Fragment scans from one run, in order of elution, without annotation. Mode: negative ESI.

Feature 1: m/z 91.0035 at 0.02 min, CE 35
72.9929 999
86.3996 574
54.7650 481
73.1787 469
63.5877 469
55.0679 435

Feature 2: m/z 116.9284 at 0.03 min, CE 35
99.9255 999
116.9282 881
73.0292 173
71.0499 47

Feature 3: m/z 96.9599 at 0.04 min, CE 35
96.9598 999
79.9571 450
78.9587 109

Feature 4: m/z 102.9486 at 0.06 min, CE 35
59.0136 999
53.7427 317
72.0533 304
60.7411 284
83.6767 280
89.3473 276
69.3133 270
57.0342 268
61.4400 260
60.4867 247

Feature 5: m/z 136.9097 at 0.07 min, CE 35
93.0343 999
68.9837 96
77.9695 80
92.9198 74
76.1091 73

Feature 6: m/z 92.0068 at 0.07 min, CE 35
53.2430 999
52.4538 832
61.0611 773
52.4639 718
52.4624 716
65.5506 682

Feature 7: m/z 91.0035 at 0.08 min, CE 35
72.9929 999
71.8998 464
68.3670 462
68.9954 434
68.2699 420

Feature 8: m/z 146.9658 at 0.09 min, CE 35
61.9881 999
58.9587 31

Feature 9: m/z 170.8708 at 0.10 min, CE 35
126.8807 999
114.9513 110
140.4369 109
100.3318 88
142.7029 88
71.6498 84
68.7873 80
67.7540 80
84.4923 79
67.0673 76

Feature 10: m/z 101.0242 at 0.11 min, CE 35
62.9329 999
89.2051 881
83.0984 869
60.3439 866
62.7182 759
65.4586 693
70.1035 689

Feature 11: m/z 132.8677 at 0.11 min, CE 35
132.8675 999
87.0085 378
106.9914 142
93.9767 117
96.8699 113
112.8446 110

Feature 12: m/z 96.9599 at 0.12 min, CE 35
96.9598 999
79.9571 463
78.9588 95

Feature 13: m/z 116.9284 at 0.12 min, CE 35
99.9255 999
116.9282 878
73.0292 142
71.0499 35

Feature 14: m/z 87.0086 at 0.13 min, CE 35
87.0085 999
63.4192 179

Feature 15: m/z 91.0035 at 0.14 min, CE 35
72.9928 999
79.2121 760
51.6234 567
84.4570 543
85.3132 513
86.0903 510

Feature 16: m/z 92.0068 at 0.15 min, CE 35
66.2141 999
52.1123 857

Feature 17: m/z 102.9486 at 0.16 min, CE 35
59.0136 999
57.0343 444
93.0699 241
67.9331 221

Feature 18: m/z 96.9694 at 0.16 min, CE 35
79.9571 999
78.9588 232

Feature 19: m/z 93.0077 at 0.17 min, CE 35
81.3432 999
59.4888 978
89.6148 965
59.0697 906

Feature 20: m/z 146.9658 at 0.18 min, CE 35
61.9881 999

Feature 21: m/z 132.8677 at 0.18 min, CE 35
132.8675 999
87.0084 192
115.9207 102
71.0135 79
113.0547 63
131.0415 60

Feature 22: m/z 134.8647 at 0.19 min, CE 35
89.0241 999
134.8650 199
75.0085 37

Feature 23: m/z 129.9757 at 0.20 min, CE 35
61.9881 999
88.0401 120
61.9651 32

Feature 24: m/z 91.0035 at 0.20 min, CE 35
72.9928 999
83.0219 486
66.9615 450

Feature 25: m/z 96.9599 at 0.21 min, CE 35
96.9598 999
79.9571 477
78.9587 108

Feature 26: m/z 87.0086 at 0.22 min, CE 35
87.0085 999
61.4756 259
66.6264 244
54.8680 237
61.4031 230
62.8990 227

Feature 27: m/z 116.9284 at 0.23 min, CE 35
99.9255 999
116.9282 835
73.0291 51

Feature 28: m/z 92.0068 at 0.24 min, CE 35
71.7668 999
53.7566 996
56.3742 976
53.9651 736

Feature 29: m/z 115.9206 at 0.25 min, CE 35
99.9255 999
115.9204 713
97.9310 366
74.0245 242
61.0662 182

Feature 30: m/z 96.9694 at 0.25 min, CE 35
79.9571 999
78.9587 260

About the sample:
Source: Homo sapiens
MS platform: Thermo Fusion Tribrid Orbitrap
Material: colon biopsy
Clinical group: ulcerative colitis
Treatment: before FMT-AID
Run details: chromatography: Reversed phase; ACQUITY UPLC CSH C18 (100 x 1 mm, 1.7 um); factor: Pre-FMT; sample source: Biopsy
Data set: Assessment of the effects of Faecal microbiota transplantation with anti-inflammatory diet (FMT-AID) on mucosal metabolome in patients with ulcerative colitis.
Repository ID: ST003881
